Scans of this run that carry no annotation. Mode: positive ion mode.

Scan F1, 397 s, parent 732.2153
184.0731|100

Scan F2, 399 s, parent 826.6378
768.5858|100,
184.0725|14,
766.5916|6,
766.5737|4,
766.6179|4

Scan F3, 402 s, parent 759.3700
184.0731|100,
185.0758|11,
125.0013|3

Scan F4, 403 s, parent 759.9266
184.0733|100,
185.0757|16,
186.0780|4

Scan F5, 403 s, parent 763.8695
184.0736|100,
185.0763|45,
186.0776|33,
761.1412|6,
187.0805|5

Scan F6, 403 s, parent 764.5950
764.5919|100,
184.0732|15,
185.0766|7,
186.0783|6,
579.5295|5,
187.0797|1,
760.5798|1,
761.5788|1

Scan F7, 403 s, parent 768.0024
184.0731|100,
760.5798|95,
626.5164|45,
757.6179|44,
758.5591|36,
761.5989|15,
185.0757|12,
708.5010|8,
761.5652|5,
627.5455|5,
125.0005|4,
745.6126|4,
624.5115|3,
758.6255|3

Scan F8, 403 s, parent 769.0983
760.5790|100,
184.0733|29

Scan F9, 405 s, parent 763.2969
184.0729|100,
185.0758|26,
186.0770|13,
125.0002|4,
748.5801|3,
760.5759|3

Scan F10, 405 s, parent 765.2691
184.0732|100,
185.0769|56,
186.0766|46,
762.5793|42,
760.5657|17,
187.0793|15,
735.6187|14,
579.5438|14,
579.5149|13,
125.0007|11,
373.0986|10,
761.6014|8,
745.5930|8,
86.0988|6,
433.0820|6,
761.5624|6,
751.5502|6,
609.5413|6,
357.0696|4,
750.5455|4,
734.5435|4

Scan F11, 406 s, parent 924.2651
924.2633|100,
355.0688|49,
371.0996|45,
429.0865|39,
445.1173|27,
889.2267|21,
341.0168|14,
281.0501|10,
503.1040|6,
519.1339|6,
266.9982|4,
223.0627|4,
297.0806|4,
359.0275|3,
299.0602|3,
415.0356|2,
221.0839|2,
651.1414|2,
285.0082|2,
577.1229|2

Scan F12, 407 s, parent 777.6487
777.6400|100,
184.0726|44,
760.5718|22,
636.5450|21,
388.2906|10,
390.2744|9,
389.3040|9,
391.2835|7,
390.3072|7,
387.2857|6,
750.5475|6,
389.2678|4,
749.6048|3,
388.2616|3,
775.1334|3,
761.5977|3,
390.3211|2,
544.5471|2,
387.2960|2,
760.6224|2,
746.6630|2

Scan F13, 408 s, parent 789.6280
184.0731|100,
185.0760|37,
186.0775|25,
786.5956|4,
787.0708|3,
187.0805|3

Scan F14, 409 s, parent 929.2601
929.2585|100,
894.2225|17,
373.0938|11,
357.0655|10,
356.0715|9,
371.0936|8,
374.0984|8,
432.0808|7,
431.0895|7,
358.0636|6,
372.1008|6,
359.0598|6,
447.1165|6,
281.0482|5,
446.1049|5,
355.0635|4,
433.0808|4,
375.0962|4,
445.1216|4,
448.1176|4,
342.0158|4,
297.0766|3,
429.0865|3,
507.1009|3,
225.0540|3,
430.0772|3,
343.0216|3,
344.0064|3

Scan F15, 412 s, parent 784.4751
184.0722|100,
761.5956|9,
185.0753|7,
603.5064|6,
761.5664|5,
763.5833|4

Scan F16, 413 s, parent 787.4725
184.0730|100,
185.0756|19,
125.0001|7,
785.0714|5,
86.0978|3

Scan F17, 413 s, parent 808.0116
786.5963|100,
787.5978|93,
184.0729|47,
788.6006|7,
185.0757|3

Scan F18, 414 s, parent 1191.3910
786.5967|100,
810.5930|49,
787.5972|12,
1191.3827|9,
184.0731|7,
808.5764|6,
809.5838|6

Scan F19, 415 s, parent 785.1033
184.0731|100,
185.0781|6,
186.0764|3,
603.5259|3

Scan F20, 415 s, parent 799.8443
184.0730|100,
786.5975|58,
787.5968|49,
795.6013|31,
794.5977|24,
185.0770|16,
788.6028|12,
630.5371|6,
186.0758|5,
781.6375|4,
789.6224|4,
502.3244|3,
658.5797|3

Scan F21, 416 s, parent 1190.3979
786.5953|100,
808.5781|44,
774.5951|29,
787.5925|9,
184.0719|7

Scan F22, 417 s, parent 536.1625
281.0508|100,
536.1622|85,
503.1042|37,
415.0346|32,
519.1350|28,
299.0605|20,
326.9657|20,
147.0654|12,
341.0175|11,
149.0447|8,
221.0826|7,
265.0193|5,
73.0490|3,
223.0637|3

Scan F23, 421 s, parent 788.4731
184.0731|100,
185.0762|22,
186.0770|7,
746.6035|4

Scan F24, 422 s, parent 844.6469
786.5959|100,
844.6463|16,
184.0730|14,
784.5009|3

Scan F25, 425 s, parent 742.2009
720.5845|100,
724.5932|72,
562.5447|68,
184.0747|48,
600.5554|41,
600.5268|38,
338.2818|32,
264.2685|19,
337.2749|19,
724.6220|18,
405.2892|17,
544.5458|5

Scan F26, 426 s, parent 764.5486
184.0728|100,
387.2894|44,
579.5279|31,
185.0765|24,
623.5317|20,
746.5985|17,
378.2746|15,
361.2742|12,
186.0767|10,
722.5327|10,
404.2862|8,
510.3010|8,
747.5974|6

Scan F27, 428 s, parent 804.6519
746.5980|100,
184.0721|31,
185.0739|6,
186.0780|5,
795.5904|4

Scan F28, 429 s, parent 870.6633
812.6110|100,
870.6623|20,
184.0717|12

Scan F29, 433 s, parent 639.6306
622.3153|100,
88.1116|33,
279.1053|26,
534.5236|19,
510.2055|19,
509.1780|14,
284.2707|14,
336.1875|11,
264.2751|8,
510.1753|5

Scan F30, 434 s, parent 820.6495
184.0726|100,
762.5936|94,
761.5399|4,
785.6388|3

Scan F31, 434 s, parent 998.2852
998.2790|100,
371.0994|49,
355.0682|42,
429.0860|35,
445.1171|33,
963.2438|26,
503.1040|18,
341.0166|12,
281.0491|12,
519.1354|7,
297.0811|4,
266.9978|4,
299.0590|4,
223.0623|3,
415.0338|3,
359.0262|3,
221.0829|2,
725.1583|2,
947.2122|2

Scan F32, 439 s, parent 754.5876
613.5493|100,
362.2763|52,
393.2946|32,
363.2793|31,
361.2730|29,
392.2900|21,
394.2983|16,
612.5370|7,
486.2869|5,
736.5512|5,
485.2865|4,
337.2706|4,
752.1465|3,
365.3034|3,
308.3038|3

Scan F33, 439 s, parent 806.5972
806.5901|100,
184.0736|17,
637.5511|11,
789.6192|10,
788.6130|9,
790.6192|5,
665.5618|2,
506.3575|2,
665.5934|2,
307.2970|2,
626.5914|1,
504.3346|1,
789.6691|1,
264.2644|1,
391.3092|1,
579.5300|1,
489.3490|1,
747.4830|1,
474.2846|1,
734.5342|1,
664.5349|1,
624.5497|1,
606.5559|1,
605.5414|1,
602.5792|1,
185.0770|1,
800.6066|1,
777.0532|1

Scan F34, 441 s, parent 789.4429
184.0731|100,
185.0758|10,
124.9995|4

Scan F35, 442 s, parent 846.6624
788.6116|100,
184.0723|17

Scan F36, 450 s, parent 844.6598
786.5983|100,
785.5388|23,
369.3491|19,
184.0721|16,
784.5104|7,
441.2806|6,
682.6286|6,
661.5410|4,
786.6651|3,
664.6172|3

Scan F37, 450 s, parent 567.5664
549.5411|100,
264.2681|38,
265.2709|36,
531.5298|10,
282.2793|5,
283.2826|5,
252.2674|3,
519.5319|3,
253.2703|3

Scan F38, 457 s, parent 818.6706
760.5781|100,
656.6165|80,
638.5960|41,
184.0739|40,
816.0211|18,
627.5475|14,
635.6093|11,
656.5850|10,
616.6033|9,
789.0978|8,
282.2695|8,
815.6240|7,
810.6619|7,
759.5483|7,
752.5256|7,
185.0783|6,
800.6732|5,
760.6486|5,
699.4476|5,
656.6613|5,
620.5887|5,
788.5969|4,
264.2691|3

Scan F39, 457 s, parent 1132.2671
1132.2653|100,
355.0693|14,
429.0865|12,
371.1029|10,
653.1219|9,
445.1165|7,
539.3809|6,
1097.2218|6,
538.3909|5,
1081.1963|5,
617.4874|5,
537.3893|4,
1097.1897|4,
281.0495|4,
579.0980|4,
1097.2710|4,
563.0704|3,
400.9757|3,
637.0815|3,
223.0678|3,
341.0092|3,
875.1799|2,
539.4178|2,
519.1388|2,
711.1095|2,
503.1019|2,
503.1136|2,
415.0301|2

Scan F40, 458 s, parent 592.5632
574.5489|100,
262.2501|44,
264.2677|14,
544.5462|11,
280.2636|8,
556.5389|8,
250.2537|6

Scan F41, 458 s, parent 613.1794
613.1821|100,
577.5051|45,
357.0680|28,
358.0670|23,
314.2750|20,
356.0688|17,
315.2766|16,
339.2813|16,
338.2735|15,
355.0677|8,
313.2724|8,
222.0894|7,
337.2767|7,
267.9928|7,
281.0490|6,
340.2885|4,
403.9854|4,
577.5435|4,
282.0450|4,
221.0762|4,
221.0925|4,
327.9579|4,
285.9996|4,
402.9792|3,
337.2618|3,
268.9977|3,
95.0848|3,
417.0264|3

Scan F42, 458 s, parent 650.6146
632.5810|100,
184.0685|54,
268.2609|33,
650.6228|30,
614.5878|30,
632.6160|10

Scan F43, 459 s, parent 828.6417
828.6390|100,
184.0736|14,
666.6335|14,
648.6189|8,
768.5266|2,
630.6271|2,
318.2976|1,
282.2779|1,
825.9753|1,
810.6506|1,
300.2836|1

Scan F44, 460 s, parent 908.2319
908.2387|100,
355.0666|45,
429.0869|26,
445.1204|26,
849.6371|26,
371.1061|16,
297.0808|10,
371.0949|8,
820.6749|6,
281.0481|6,
341.0262|5,
299.0565|5,
503.1133|5,
207.0223|3

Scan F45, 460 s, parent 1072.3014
1072.2959|100,
371.1001|49,
355.0690|43,
445.1182|39,
1037.2625|37,
429.0869|36,
503.1051|20,
281.0511|13,
341.0175|13,
519.1357|8,
577.1229|6,
297.0819|4,
266.9985|4,
1021.2286|4,
299.0611|4,
359.0268|4,
415.0347|3,
221.0839|3,
223.0631|3,
815.2082|3,
799.1756|3,
1068.8466|2,
295.1019|2,
593.1528|2,
667.1724|2

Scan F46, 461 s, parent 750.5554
750.5494|100,
88.1130|11,
184.0750|7,
185.0775|3,
186.0764|2,
125.0021|1

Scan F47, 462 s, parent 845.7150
787.6588|100,
845.7027|29,
184.0729|25,
666.6318|10,
648.6257|6,
828.6758|5,
828.7035|3

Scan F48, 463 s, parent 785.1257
184.0739|100,
643.5942|44,
184.0933|22,
725.5003|16

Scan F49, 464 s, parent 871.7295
813.6786|100,
184.0725|17,
871.7303|13

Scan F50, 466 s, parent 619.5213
619.5185|100,
601.4990|31,
601.5240|30,
527.4792|6,
121.0969|4,
337.2637|3,
337.2831|2,
311.2616|2

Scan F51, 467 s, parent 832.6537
832.6618|100,
670.6283|54,
652.6182|27,
774.6335|18,
184.0735|9,
634.6075|6,
803.1154|3,
282.2778|2,
630.6190|2,
612.6020|2

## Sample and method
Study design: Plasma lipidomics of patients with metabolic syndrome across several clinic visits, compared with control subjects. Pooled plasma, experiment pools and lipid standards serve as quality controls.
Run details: run type: pooled QC
Dataset: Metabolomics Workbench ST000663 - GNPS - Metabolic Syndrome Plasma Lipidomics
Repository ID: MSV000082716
